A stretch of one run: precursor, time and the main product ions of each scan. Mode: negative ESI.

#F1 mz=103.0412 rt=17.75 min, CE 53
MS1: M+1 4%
59.0135 = 100
91.9767 = 94
72.9392 = 90
58.8538 = 89
69.5587 = 87
72.5352 = 85
51.1556 = 81

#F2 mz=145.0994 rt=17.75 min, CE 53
94.2452 = 100
126.5231 = 93
108.3626 = 93
51.4169 = 78

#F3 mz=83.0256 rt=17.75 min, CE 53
83.0255 = 100
73.8634 = 38
54.4794 = 35
65.9679 = 29

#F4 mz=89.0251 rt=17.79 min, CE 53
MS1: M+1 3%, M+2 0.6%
89.0251 = 100
71.0140 = 3
87.0094 = 2

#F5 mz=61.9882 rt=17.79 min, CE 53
61.9884 = 100

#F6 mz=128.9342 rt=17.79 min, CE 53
84.9436 = 100
53.0821 = 34
53.5990 = 32

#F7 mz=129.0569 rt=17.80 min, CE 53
84.9438 = 100
62.3193 = 25
58.7101 = 21

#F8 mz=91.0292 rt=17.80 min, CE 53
91.0297 = 100
50.1013 = 27
73.4962 = 24
67.7311 = 23
59.0144 = 21

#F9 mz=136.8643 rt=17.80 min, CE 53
136.8643 = 100
93.0353 = 96
119.0707 = 18
101.0576 = 16
134.1644 = 15
100.8984 = 15

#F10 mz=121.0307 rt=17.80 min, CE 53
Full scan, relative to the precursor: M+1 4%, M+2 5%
121.0309 = 100
94.2076 = 11
77.4543 = 11
77.6995 = 10
58.4091 = 10
66.5494 = 10
85.9410 = 9
89.5728 = 9

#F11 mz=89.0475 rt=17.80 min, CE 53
71.0139 = 100
87.0093 = 53

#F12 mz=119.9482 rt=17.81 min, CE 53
61.9883 = 100
109.0976 = 17
64.8252 = 16
76.4515 = 14
64.9979 = 13

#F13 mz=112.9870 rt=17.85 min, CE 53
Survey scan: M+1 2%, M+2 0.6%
68.9958 = 100
112.9869 = 3
85.0303 = 3

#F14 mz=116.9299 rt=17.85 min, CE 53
99.9268 = 100
116.9299 = 67
71.0504 = 36
92.1182 = 21

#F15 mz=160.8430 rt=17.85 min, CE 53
73.0297 = 100
160.8430 = 85
59.0137 = 80

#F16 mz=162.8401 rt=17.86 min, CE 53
162.8403 = 100
143.2647 = 30
92.1860 = 29
119.5163 = 27
56.6237 = 26
62.1033 = 26

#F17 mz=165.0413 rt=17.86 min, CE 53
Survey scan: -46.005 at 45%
125.9780 = 100
63.2921 = 89
52.2422 = 83

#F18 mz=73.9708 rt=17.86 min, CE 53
70.5854 = 100
64.1480 = 89
62.4145 = 89
63.1415 = 84
55.9537 = 81
50.2886 = 80

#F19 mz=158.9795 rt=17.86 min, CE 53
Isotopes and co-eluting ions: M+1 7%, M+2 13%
102.9899 = 100
130.9849 = 90
105.8172 = 81
126.2612 = 80
148.1924 = 80
66.1352 = 79
148.6539 = 79
79.7413 = 79
51.1946 = 76
59.6008 = 68
58.7827 = 67
61.6372 = 66

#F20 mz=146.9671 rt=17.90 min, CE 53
61.9884 = 100
87.9262 = 6
84.9719 = 3

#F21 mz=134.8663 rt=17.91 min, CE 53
134.8666 = 100
75.0091 = 8
91.9751 = 7
98.9901 = 6
51.9629 = 5

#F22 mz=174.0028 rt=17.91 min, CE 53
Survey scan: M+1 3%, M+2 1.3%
61.9883 = 100
152.7161 = 5
76.0809 = 5
126.7380 = 4
52.8494 = 4

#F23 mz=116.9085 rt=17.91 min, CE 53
99.9266 = 100
58.3723 = 21
106.3329 = 20
71.0504 = 20
104.7862 = 17
65.4224 = 17

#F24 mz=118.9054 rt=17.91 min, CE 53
111.8503 = 100
59.5336 = 93
59.0852 = 90
55.8284 = 89
52.4532 = 86
57.0801 = 84

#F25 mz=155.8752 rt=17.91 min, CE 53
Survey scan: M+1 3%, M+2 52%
57.9756 = 100
155.8756 = 22
61.0241 = 9
58.0237 = 9

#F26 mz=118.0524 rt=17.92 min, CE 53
78.1527 = 100
93.4688 = 98
56.8495 = 97
56.5942 = 94

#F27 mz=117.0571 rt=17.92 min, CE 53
99.9271 = 100
73.0295 = 73
117.0568 = 70
71.0502 = 63
88.9371 = 52

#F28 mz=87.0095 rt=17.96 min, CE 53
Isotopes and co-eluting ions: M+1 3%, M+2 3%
87.0095 = 100
81.0158 = 16
51.9826 = 16
50.2055 = 13

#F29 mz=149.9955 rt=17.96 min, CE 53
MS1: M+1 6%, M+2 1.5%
50.6585 = 100
91.9744 = 96
60.4253 = 86
68.4953 = 75
53.1199 = 74

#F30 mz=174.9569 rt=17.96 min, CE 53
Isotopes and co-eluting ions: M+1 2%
118.9676 = 100
146.9626 = 98
90.9723 = 59
112.8635 = 27
61.9881 = 26
80.9403 = 24

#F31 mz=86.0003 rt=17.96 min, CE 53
86.0003 = 100
69.2106 = 36
62.6458 = 35
69.0155 = 32
57.5400 = 30
53.4010 = 28

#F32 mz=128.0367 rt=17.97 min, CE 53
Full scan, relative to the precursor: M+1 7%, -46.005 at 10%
128.0364 = 100
99.0478 = 96
62.0332 = 49
57.0652 = 44

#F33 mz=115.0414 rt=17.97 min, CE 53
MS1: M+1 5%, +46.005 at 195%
101.2386 = 100
103.4389 = 93
51.8888 = 76

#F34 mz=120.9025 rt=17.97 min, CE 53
71.0507 = 100
64.0019 = 100
59.6965 = 90

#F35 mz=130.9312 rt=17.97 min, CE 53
85.0662 = 100
126.0863 = 84
65.8931 = 74
112.8760 = 73

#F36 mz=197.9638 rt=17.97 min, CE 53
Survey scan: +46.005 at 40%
122.8385 = 100
78.0486 = 99
73.0540 = 98
61.9880 = 94
77.0536 = 81

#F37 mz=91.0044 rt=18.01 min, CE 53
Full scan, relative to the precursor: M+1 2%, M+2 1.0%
85.5023 = 100
85.2418 = 99
72.0726 = 88
57.3040 = 77

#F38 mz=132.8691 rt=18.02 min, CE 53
132.8691 = 100
80.6022 = 7
98.9379 = 7
71.4644 = 7
58.3547 = 6
53.5111 = 6
63.5190 = 6
60.4503 = 5
60.3149 = 5

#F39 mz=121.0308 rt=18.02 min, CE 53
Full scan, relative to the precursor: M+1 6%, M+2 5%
94.0307 = 100
61.9881 = 66
87.8812 = 37
73.9386 = 34

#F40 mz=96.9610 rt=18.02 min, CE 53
96.9611 = 100
78.9593 = 56
79.9578 = 29
86.8679 = 6

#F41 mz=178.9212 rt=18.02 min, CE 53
91.9737 = 100
128.1735 = 84
113.1758 = 82
66.6835 = 70

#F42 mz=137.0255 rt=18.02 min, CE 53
93.0352 = 100
99.2084 = 26
109.7051 = 21
89.8107 = 19
84.1308 = 19
119.3358 = 18
120.4963 = 18
66.4306 = 18
50.0597 = 17

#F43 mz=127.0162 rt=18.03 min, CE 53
82.9467 = 100
118.5732 = 33
63.5828 = 28
69.5256 = 26
59.7789 = 25
50.1295 = 25

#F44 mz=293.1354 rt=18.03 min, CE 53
91.9751 = 100
131.0837 = 79
219.8749 = 68
245.0460 = 67
141.0877 = 67
98.0466 = 65
128.1223 = 61
68.9957 = 59

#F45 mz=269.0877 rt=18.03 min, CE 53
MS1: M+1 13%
243.6078 = 100
75.8093 = 89
75.2326 = 83
81.3925 = 80
55.1439 = 80
184.8583 = 77

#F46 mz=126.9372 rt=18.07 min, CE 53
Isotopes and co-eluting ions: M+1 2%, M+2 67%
82.9464 = 100
91.9768 = 28
106.6427 = 19
57.5623 = 18
69.5559 = 17
58.6688 = 17
51.0529 = 17
56.7031 = 16

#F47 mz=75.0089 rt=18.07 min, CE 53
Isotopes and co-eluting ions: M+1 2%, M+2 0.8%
75.0089 = 100
55.8438 = 7
52.5214 = 6
51.0103 = 6
50.0920 = 5

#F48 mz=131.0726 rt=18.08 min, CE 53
90.0452 = 100
131.0720 = 94
84.8964 = 90
85.0828 = 81

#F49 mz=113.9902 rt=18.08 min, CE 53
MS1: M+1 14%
75.6473 = 100
74.6116 = 99
110.9671 = 88
103.5860 = 87
59.8035 = 86
54.5541 = 85
82.4561 = 85
74.7384 = 83
51.6900 = 80
80.9578 = 80

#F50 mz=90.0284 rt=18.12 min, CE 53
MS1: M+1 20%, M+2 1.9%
90.0286 = 100
62.9159 = 5
81.0352 = 5
66.4118 = 4
59.6340 = 3
53.2099 = 3

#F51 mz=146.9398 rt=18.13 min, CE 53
61.9882 = 100
87.9259 = 10
102.9503 = 9
91.9754 = 8
123.9474 = 6
109.9957 = 6
89.0246 = 5
56.0877 = 4
54.0657 = 4

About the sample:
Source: Rattus norvegicus
MS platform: Thermo Q Exactive Orbitrap
Material: serum
Time: 3 weeks treatment
Dose: 15 mg/kg/day
Treatment: fluoxetine
Health: control (group housed)
Sample: group: Control
Data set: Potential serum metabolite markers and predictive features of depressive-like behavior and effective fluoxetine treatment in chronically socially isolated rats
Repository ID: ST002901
